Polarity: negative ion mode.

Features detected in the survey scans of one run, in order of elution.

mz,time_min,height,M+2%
951.789,17.06,5.3e1,-
1225.914,17.06,4.9e1,-
533.323,17.06,3.6e1,-
1173.831,17.06,2.8e1,-
1001.824,17.07,5.5e1,-
1163.846,17.07,5.4e1,-
899.670,17.07,4.1e1,-
925.221,17.07,2.7e1,-
1212.892,17.07,2.5e1,-
1253.902,17.08,4.3e1,-
686.520,17.08,3.0e1,-
1450.012,17.08,2.7e1,-
199.855,17.09,5.1e1,-
982.608,17.09,5.0e1,-
1177.861,17.09,4.8e1,-
1021.751,17.09,4.5e1,-
1160.845,17.09,2.9e1,-
325.192,17.09,2.8e1,-
1181.866,17.09,2.6e1,-
293.184,17.10,2.9e1,-
1354.003,17.10,2.8e1,-
1269.898,17.10,2.5e1,-
1046.790,17.10,1.8e1,-
1012.780,17.11,6.6e1,-
144.925,17.11,5.3e1,-
885.683,17.11,4.3e1,-
1124.848,17.11,4.0e1,-
1116.839,17.11,3.2e1,-
803.572,17.11,2.9e1,-
1085.804,17.11,2.8e1,-
667.526,17.11,2.3e1,-
1047.780,17.12,4.3e1,-
1157.828,17.12,3.9e1,-
1211.915,17.12,3.2e1,-
1152.826,17.12,2.9e1,-
1128.859,17.12,6.4e1,-
1005.769,17.12,4.6e1,-
1254.903,17.12,3.8e1,-
628.461,17.12,3.4e1,-
1155.840,17.12,3.4e1,-
136.899,17.12,2.9e1,-
909.734,17.13,6.9e1,-
1240.913,17.13,3.5e1,-
832.634,17.13,2.9e1,-
1102.828,17.14,3.5e1,-
1164.855,17.14,3.4e1,-
395.272,17.14,3.4e1,-
1061.789,17.14,2.8e1,-
1162.883,17.15,6.0e1,-
923.732,17.15,5.2e1,-
984.776,17.15,4.6e1,-
1226.853,17.15,4.5e1,-
1129.848,17.15,4.4e1,-
1019.760,17.15,3.8e1,-
921.679,17.15,3.5e1,-
1219.802,17.15,3.2e1,-
691.546,17.15,3.0e1,-
1206.804,17.15,3.0e1,-
1083.749,17.15,2.7e1,-
1223.862,17.15,2.6e1,-
1442.044,17.15,2.3e1,-
958.745,17.15,2.2e1,-
1073.819,17.15,2.1e1,-
125.929,17.15,2.1e1,-
1075.798,17.15,2.0e1,-
1094.841,17.16,4.3e1,-
1241.888,17.16,3.1e1,-
1247.847,17.16,2.1e1,-
1185.836,17.16,2.0e1,-
787.531,17.17,4.9e1,-
882.712,17.17,4.5e1,-
952.776,17.17,4.3e1,-
1007.744,17.17,4.1e1,-
114.940,17.17,2.8e1,-
714.514,17.17,1.8e1,-
1150.856,17.17,6.5e1,-
655.510,17.17,4.7e1,-
1079.822,17.17,4.3e1,-
1066.754,17.17,4.3e1,-
1022.770,17.17,3.0e1,-
1456.034,17.18,3.9e1,-
1020.771,17.18,3.0e1,-
1037.819,17.18,2.8e1,-
1088.825,17.18,2.6e1,-
1142.843,17.19,6.8e1,-
917.692,17.19,6.6e1,-
806.628,17.19,6.4e1,-
1118.833,17.19,5.8e1,-
1012.787,17.19,5.7e1,-
995.782,17.19,5.1e1,-
910.737,17.19,4.1e1,-
1015.816,17.19,3.2e1,-
1126.827,17.19,3.1e1,-
1206.779,17.19,2.9e1,-
833.630,17.19,2.5e1,-
1224.872,17.19,2.2e1,-
409.285,17.19,1.6e1,-
1064.790,17.20,7.0e1,-
980.789,17.20,7.0e1,-
1162.850,17.20,6.0e1,-
